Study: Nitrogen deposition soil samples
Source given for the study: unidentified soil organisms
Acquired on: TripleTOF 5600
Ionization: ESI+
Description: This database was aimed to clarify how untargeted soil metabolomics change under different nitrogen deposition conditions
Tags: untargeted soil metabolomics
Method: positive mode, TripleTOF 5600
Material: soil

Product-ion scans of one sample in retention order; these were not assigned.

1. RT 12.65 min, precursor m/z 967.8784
strong (>30%): 667.6132 967.8764
medium (5-30%): 384.3281 386.3417 401.3530 403.3700 949.8693

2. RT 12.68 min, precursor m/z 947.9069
strong (>30%): 647.6421 947.9077
medium (5-30%): 381.3831 383.3991 929.9033
weak (<5%): 364.3518 366.3712 645.6240

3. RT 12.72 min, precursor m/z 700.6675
strong (>30%): 384.3254 401.3528 665.5941 683.6088
medium (5-30%): 386.3427 400.3582 664.5861
weak (<5%): 105.0692 355.2903 358.3093 402.3572 403.3685 417.3890 641.5853 683.6643 700.6688

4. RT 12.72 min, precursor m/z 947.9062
strong (>30%): 647.6423 947.9041
medium (5-30%): 381.3828 383.3991 929.8956
weak (<5%): 384.3352

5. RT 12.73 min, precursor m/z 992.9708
strong (>30%): 647.6442 947.9027
medium (5-30%): 381.3804 645.6226 929.8861
weak (<5%): 100.1154 383.4063 647.7120 929.8447

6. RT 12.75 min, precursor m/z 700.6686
strong (>30%): 384.3256 401.3517 665.5960 683.6083
medium (5-30%): 355.2975 386.3427 400.3574
weak (<5%): 105.0714 367.3060 403.3713 417.3791 641.5983 664.5882 700.6789

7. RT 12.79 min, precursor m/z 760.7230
strong (>30%): 384.3258 401.3524 665.5955 701.6154
medium (5-30%): 683.6035
weak (<5%): 355.3010 666.5898

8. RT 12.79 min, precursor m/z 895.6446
strong (>30%): 195.0363 665.5958 701.6166 895.6495
medium (5-30%): 116.9700 355.3009 384.3225 401.3491 401.3641 683.6069
weak (<5%): 337.2874 877.6282

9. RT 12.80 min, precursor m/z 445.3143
strong (>30%): 445.3138
weak (<5%): 73.0294 74.0320

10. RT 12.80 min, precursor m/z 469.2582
strong (>30%): 469.2607
medium (5-30%): 353.1381

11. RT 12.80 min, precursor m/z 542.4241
strong (>30%): 89.0621 101.0608 525.3856 542.4221
medium (5-30%): 117.0855 121.0657 131.0674 133.0805 525.4174
weak (<5%): 45.0361

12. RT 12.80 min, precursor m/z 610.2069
strong (>30%): 355.0712
medium (5-30%): 73.0478 147.0649 221.0842 266.9998 281.0488 326.9673 371.1059 400.9858 415.0324 610.2113
weak (<5%): 207.0343 299.0551 577.1185

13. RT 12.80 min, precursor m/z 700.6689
strong (>30%): 384.3255 665.5957
medium (5-30%): 355.2998 386.3383 401.3511 683.5958 683.6301
weak (<5%): 117.0701 367.2989 400.3520 403.3690 641.6064 664.5683 664.6149 700.6633

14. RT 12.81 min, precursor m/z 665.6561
strong (>30%): 381.3781 383.3948 647.6390
medium (5-30%): 100.1119 364.3566 366.3716 401.3478
weak (<5%): 267.2781 384.3224 645.5898

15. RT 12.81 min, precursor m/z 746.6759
strong (>30%): 384.3234 401.3499 665.5909 701.6129 723.5929
medium (5-30%): 683.5959 683.6260
weak (<5%): 355.2970 367.2986 669.6092 702.6269

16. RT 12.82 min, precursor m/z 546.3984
strong (>30%): 529.3843 546.3903
medium (5-30%): 89.0604 93.0695 121.0650 133.0688 133.0871 165.0899 245.1973 247.2130 291.2448 335.2531
weak (<5%): 71.0876

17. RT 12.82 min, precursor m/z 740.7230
strong (>30%): 645.6202 681.6483
medium (5-30%): 364.3672 381.3852 663.6387 663.6707 740.7150
weak (<5%): 627.5883 663.6094 681.5905 682.6576

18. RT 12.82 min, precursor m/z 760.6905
strong (>30%): 665.6000 701.6182
medium (5-30%): 384.3267 401.3561 683.6108 760.6857
weak (<5%): 355.3047

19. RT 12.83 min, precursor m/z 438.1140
strong (>30%): 107.0495 133.0632 147.0809 163.0748 353.1371
medium (5-30%): 91.0567 105.0732 107.9687 119.0470 145.0624 181.0865
weak (<5%): 105.0645 227.2009

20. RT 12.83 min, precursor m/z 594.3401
strong (>30%): 60.0826 310.3026 310.3249 311.3101 327.3415 594.3393
medium (5-30%): 214.2653 309.3204 311.3313

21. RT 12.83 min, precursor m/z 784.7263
strong (>30%): 386.3409 667.6130 685.6126 784.7322
medium (5-30%): 100.1114 122.0989 401.3677 403.3926 685.6368 724.5779
weak (<5%): 297.2899 403.3509

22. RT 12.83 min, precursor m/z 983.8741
strong (>30%): 665.5921 983.8728
medium (5-30%): 384.3279 401.3537 665.6465 683.6022 947.8656 965.8447
weak (<5%): 666.6040 683.6223 947.8071 965.8848 965.9183 966.8746

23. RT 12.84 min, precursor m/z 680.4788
strong (>30%): 495.2735 551.3176 551.5035 607.3734 662.6526 663.4268 663.4510
medium (5-30%): 355.3725 383.1385 383.4039 439.1606 495.2523 551.3365 644.6099 645.6089 662.6029 663.4976
weak (<5%): 83.0865

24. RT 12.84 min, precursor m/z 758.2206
strong (>30%): 281.0558 341.0198 355.0659 384.3213 429.0894 667.6067 758.2206
medium (5-30%): 74.0992 147.0669 401.3509 503.1026 663.4540 663.5867 680.5835 695.6236 695.6484 699.5823 713.6531

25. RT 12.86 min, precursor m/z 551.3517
strong (>30%): 551.3553
medium (5-30%): 133.0622 163.0797 195.0371
weak (<5%): 119.0811 145.0634

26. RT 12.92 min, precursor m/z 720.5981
strong (>30%): 667.6042 703.6180
medium (5-30%): 384.3296 385.3285 386.3350 401.3519 402.3547 403.3583 666.6002 685.6102
weak (<5%): 330.1665 665.5911

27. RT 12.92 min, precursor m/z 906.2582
strong (>30%): 355.0700 429.0832 724.5995 889.4224 906.2632
medium (5-30%): 147.0647 221.0868 266.9959 281.0482 295.1003 341.0112 400.9893 723.5922 723.6169 724.5820
weak (<5%): 207.0343 386.3404 503.1080

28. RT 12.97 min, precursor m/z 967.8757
strong (>30%): 401.3493 665.5949 967.8735
medium (5-30%): 384.3251 667.6124 683.6061 949.8622
weak (<5%): 386.3427 403.3692 666.6012

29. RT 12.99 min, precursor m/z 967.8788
strong (>30%): 665.5929 967.8779
medium (5-30%): 384.3252 401.3503 667.6077 683.6007 949.8596

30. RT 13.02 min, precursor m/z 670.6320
strong (>30%): 652.6167 670.6289
medium (5-30%): 264.2681 282.2790 300.2897 386.3416 387.3427 634.6154
weak (<5%): 265.2562 268.2627 304.2816 404.3749 616.6042 653.6221

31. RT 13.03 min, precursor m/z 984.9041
strong (>30%): 665.5931 967.8713
medium (5-30%): 384.3263 401.3494 666.5953 667.6038 683.6089 949.8506 966.8512
weak (<5%): 385.3289 402.3553 968.8615

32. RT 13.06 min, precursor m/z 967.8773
strong (>30%): 665.5950 967.8757
medium (5-30%): 384.3272 401.3528 667.6152 683.6038 949.8533
weak (<5%): 386.3472 403.3700 645.6146 666.5999 949.8846

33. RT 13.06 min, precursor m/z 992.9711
strong (>30%): 645.6200 665.5942 947.9056
medium (5-30%): 381.3792 384.3187 384.3354 401.3483 645.6432 647.6528 663.6293 667.6265 929.8812 967.9034
weak (<5%): 401.3741 627.5985 663.6559 665.6277 929.9217

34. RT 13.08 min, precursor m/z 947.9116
strong (>30%): 645.6263 947.9094
medium (5-30%): 381.3826 647.6421 663.6340 929.9036
weak (<5%): 364.3614 929.8677

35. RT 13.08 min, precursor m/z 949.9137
strong (>30%): 645.6308 647.6405 931.9026 949.9058
medium (5-30%): 381.3850 646.6403 648.6279 648.6558 663.6394 664.6367 665.6194 947.9438
weak (<5%): 382.3882 383.3878 646.5848 724.6131 929.9094 947.9068

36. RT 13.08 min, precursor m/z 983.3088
strong (>30%): 665.5919
medium (5-30%): 221.0839 281.0519 282.0551 283.0452 341.0176 342.0151 355.0741 384.3219 401.3523 429.0912 430.0903 431.0881 432.0912 504.1131 505.1057 506.0944 947.8462

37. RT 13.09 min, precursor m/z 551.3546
strong (>30%): 551.3475
medium (5-30%): 105.0725 207.0903
weak (<5%): 57.0702 133.0640 163.0714

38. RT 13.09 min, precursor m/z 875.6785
strong (>30%): 414.3746 645.6296 663.6321 681.6412
medium (5-30%): 195.0388 381.3854 386.3257 386.3498 681.6624 681.6724
weak (<5%): 105.0743

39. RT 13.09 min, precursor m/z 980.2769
strong (>30%): 980.2695
medium (5-30%): 221.0825 281.0494 341.0163 355.0697 415.0339 429.0855 503.1039
weak (<5%): 147.0662 207.0306 267.0031 295.1005 369.1143 475.0122 504.1006 645.6249 963.2276 963.2690

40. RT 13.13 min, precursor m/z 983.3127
strong (>30%): 665.5939
medium (5-30%): 221.0831 281.0510 282.0514 283.0482 341.0176 355.0696 356.0681 384.3259 401.3518 429.0875 430.0893 431.0872 432.0862 504.1074 505.1050 506.1061 965.8636

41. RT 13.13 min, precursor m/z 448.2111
strong (>30%): 119.0483 149.0213 149.0289 150.0293
medium (5-30%): 85.1043 101.0595 117.0695 119.0585 129.0580 136.0737
weak (<5%): 57.0733

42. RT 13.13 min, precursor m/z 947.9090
strong (>30%): 645.6276 947.9107
medium (5-30%): 381.3839 663.6450 929.8818
weak (<5%): 100.1132 364.3602 386.3283 414.3675 647.6339 929.9214

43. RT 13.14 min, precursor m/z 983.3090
strong (>30%): 665.5916
medium (5-30%): 221.0826 281.0525 282.0538 283.0496 343.0190 355.0754 356.0665 357.0628 384.3277 401.3542 429.0846 430.0884 431.0905 505.0978 645.6127 965.8477 965.8818

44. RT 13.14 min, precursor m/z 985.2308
strong (>30%): 384.3210 665.5972 666.6028 667.6174 684.6033 967.8787 968.8755
medium (5-30%): 281.0574 356.0703 357.0758 385.3252 401.3560 402.3581 431.0769 504.1125 683.5996 949.8567 968.9041

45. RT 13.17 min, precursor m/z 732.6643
strong (>30%): 384.3282 401.3551 665.5967 669.6100 669.6492 683.6080 687.6207 697.6196 701.5846 701.6143 732.6734
medium (5-30%): 387.3423 388.3458 403.3692 665.6331 668.6030 668.6235 715.6534

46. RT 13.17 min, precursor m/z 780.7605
strong (>30%): 645.6391 663.6353 681.6614 723.6202
medium (5-30%): 364.3561 381.4013 646.6268

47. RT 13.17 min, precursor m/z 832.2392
strong (>30%): 281.0498 355.0713 832.2381
medium (5-30%): 73.0501 221.0842 341.0167 429.0877 620.6049 667.5878
weak (<5%): 195.0338 267.0056 401.3463 415.0318 503.1029 638.4031

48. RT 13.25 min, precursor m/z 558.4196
strong (>30%): 133.0885 411.3860 558.4131

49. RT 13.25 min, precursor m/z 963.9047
strong (>30%): 645.6259 945.9273
medium (5-30%): 381.3808 645.6668 663.6623 739.5533 739.5845 739.6158 945.8376
weak (<5%): 100.1108

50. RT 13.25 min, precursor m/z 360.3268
strong (>30%): 276.2307 318.2769 360.3287
medium (5-30%): 85.0288 94.0671 127.0433 136.1084
weak (<5%): 91.0559 163.0767

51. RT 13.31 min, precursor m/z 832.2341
strong (>30%): 281.0504 355.0697 832.2351
medium (5-30%): 221.0831 266.9940 341.0156 415.0368 429.0876 503.1012 577.1348 620.6161 665.5863
weak (<5%): 73.0480 147.0665 207.0335 295.0975 326.9652 638.6011

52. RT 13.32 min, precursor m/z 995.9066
strong (>30%): 695.6426 995.9074
medium (5-30%): 384.3232 401.3570 414.3715 431.4047 977.8631 977.9095
weak (<5%): 384.3488

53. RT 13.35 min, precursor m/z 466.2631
strong (>30%): 46.0695 80.0509 100.1220 107.0513 119.0505 133.0713 466.2652
medium (5-30%): 60.0837 134.0698 147.0833 230.2524 431.2187 431.2451 449.3765

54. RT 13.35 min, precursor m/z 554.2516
strong (>30%): 80.0510 469.2516
medium (5-30%): 107.0483 133.0659 134.0698 135.0751 163.0744 164.0809 165.0847 195.0316 281.0441 296.1454 297.0823 309.1496 353.1316 355.0611 371.0962 554.2480

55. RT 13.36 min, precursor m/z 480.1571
strong (>30%): 395.1829
medium (5-30%): 107.0490 107.9665 133.0661 207.0336 223.0652 281.0489 335.1243 381.2881 395.2203
weak (<5%): 119.0888 147.0787 149.0244 163.0742 181.0863 297.2013 445.3900

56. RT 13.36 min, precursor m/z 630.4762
strong (>30%): 89.0622 358.3136 613.4426 613.4681
medium (5-30%): 80.0544 117.0942 133.0873 159.0786 177.1122 613.4811 613.5780
weak (<5%): 85.1012

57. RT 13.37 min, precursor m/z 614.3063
strong (>30%): 80.0502 227.2009 268.9941 357.0723 359.0664 535.4219 543.3949
medium (5-30%): 73.0475 133.0638 147.0661 163.0751 221.0985 223.0676 224.1420 356.0668 358.0692
weak (<5%): 60.0860 95.0852

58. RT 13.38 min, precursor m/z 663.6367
strong (>30%): 381.3967 645.6260
medium (5-30%): 364.3606 381.3764 663.6284

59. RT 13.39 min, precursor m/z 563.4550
strong (>30%): 276.2325 318.2793 360.3256 546.2564 563.4556
medium (5-30%): 155.0676 173.0813 318.2911 381.3015 546.2762
weak (<5%): 155.0764

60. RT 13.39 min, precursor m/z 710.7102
strong (>30%): 647.6456 665.6576
medium (5-30%): 100.1140 364.3523 381.3881 383.3983 674.6633 692.6667
weak (<5%): 368.3757 382.3931 647.6912

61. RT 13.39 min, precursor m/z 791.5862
strong (>30%): 706.6277 723.5711 723.6088
medium (5-30%): 122.0963 665.6400 666.5441 666.6097 684.6205 702.6393 706.6548 706.6793 724.6039 746.3547
weak (<5%): 90.0931 509.4792 666.5823

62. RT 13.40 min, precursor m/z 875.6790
strong (>30%): 645.6316 663.6365 681.6447
medium (5-30%): 195.0377 381.3908 663.6877 875.6857
weak (<5%): 381.3776 681.5985 682.6203 739.3209

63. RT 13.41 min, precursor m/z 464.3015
strong (>30%): 74.0994 107.0509 121.0673 133.0669 147.0835 165.0935 181.0845 431.0913
medium (5-30%): 57.0728 119.0876 135.0641 135.0838 145.0688 149.0588 149.0984 163.0784 405.2228
weak (<5%): 73.0472

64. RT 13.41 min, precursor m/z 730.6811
strong (>30%): 386.3409 667.6138 685.6161
medium (5-30%): 384.3250 401.3495 403.3699 694.6418 713.6591
weak (<5%): 414.3742 695.6282

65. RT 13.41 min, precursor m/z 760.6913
strong (>30%): 401.3535 665.5968 701.6191
medium (5-30%): 384.3271 683.6052 760.6931
weak (<5%): 355.3006 367.3051 386.3397

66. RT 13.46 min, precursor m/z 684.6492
strong (>30%): 666.6348 667.6130 684.6434
medium (5-30%): 264.2691 282.2790 300.2913 384.3260 385.3272 386.3397 401.3513 402.3528 403.3686 648.6295
weak (<5%): 341.0199 384.3807 429.0889 430.0875 630.6157

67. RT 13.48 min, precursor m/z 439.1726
strong (>30%): 80.0490 91.0572 164.0781 276.2312 318.2700 354.1443 360.3303
medium (5-30%): 94.0652 107.0493 121.0667 122.0727 133.0674 163.0718 163.0878 182.0917 197.0965 360.3489 371.1438

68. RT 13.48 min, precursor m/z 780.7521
strong (>30%): 645.6193 645.6476 663.6390 681.6501 723.6036
medium (5-30%): 100.1129 364.3597 381.3820 409.1822 591.5308 645.5933 681.6130 681.7028
weak (<5%): 395.1884

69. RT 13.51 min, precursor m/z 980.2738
strong (>30%): 980.2676
medium (5-30%): 221.0853 281.0486 341.0173 355.0707 429.0871 503.0969 503.1164
weak (<5%): 147.0644 207.0297 341.0411 369.1268 415.0417

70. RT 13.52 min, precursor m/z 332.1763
strong (>30%): 91.0556 94.0679 105.0714 106.0738 107.0490 109.0634 134.0673 135.0728 159.0804 164.0797 178.0961 191.1012 248.2054 290.2563 332.1728
medium (5-30%): 122.0736 133.0701 147.0806

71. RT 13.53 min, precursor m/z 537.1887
strong (>30%): 281.0509 282.0515 504.1018
medium (5-30%): 73.0483 147.0650 148.0670 207.0297 221.0880 223.0643 265.0190 266.0229 326.9643 327.9662 341.0229 342.0147 416.0320 416.0470 520.1324

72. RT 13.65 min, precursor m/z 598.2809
strong (>30%): 163.0749 195.0353 598.2841
medium (5-30%): 107.0516 133.0665 157.1259 223.0713 251.0987 281.0557 307.1446 353.1417 413.1877 427.1799 431.1931 455.2470 497.1878 513.1410 563.2411

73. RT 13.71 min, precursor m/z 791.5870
strong (>30%): 723.5959
medium (5-30%): 666.6060 702.6324 706.6232 774.3973
weak (<5%): 201.1149 384.3341 385.3305 395.1832 534.4901 702.6111 723.6710 731.4067

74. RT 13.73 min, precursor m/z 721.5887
strong (>30%): 721.5959
medium (5-30%): 387.3314 402.3570 403.3705 668.5875 668.6143 668.6450 704.6229 704.6483
weak (<5%): 330.1684 357.3282 386.3341 602.2126 607.4770 642.5873 666.5829 686.6072 686.6349
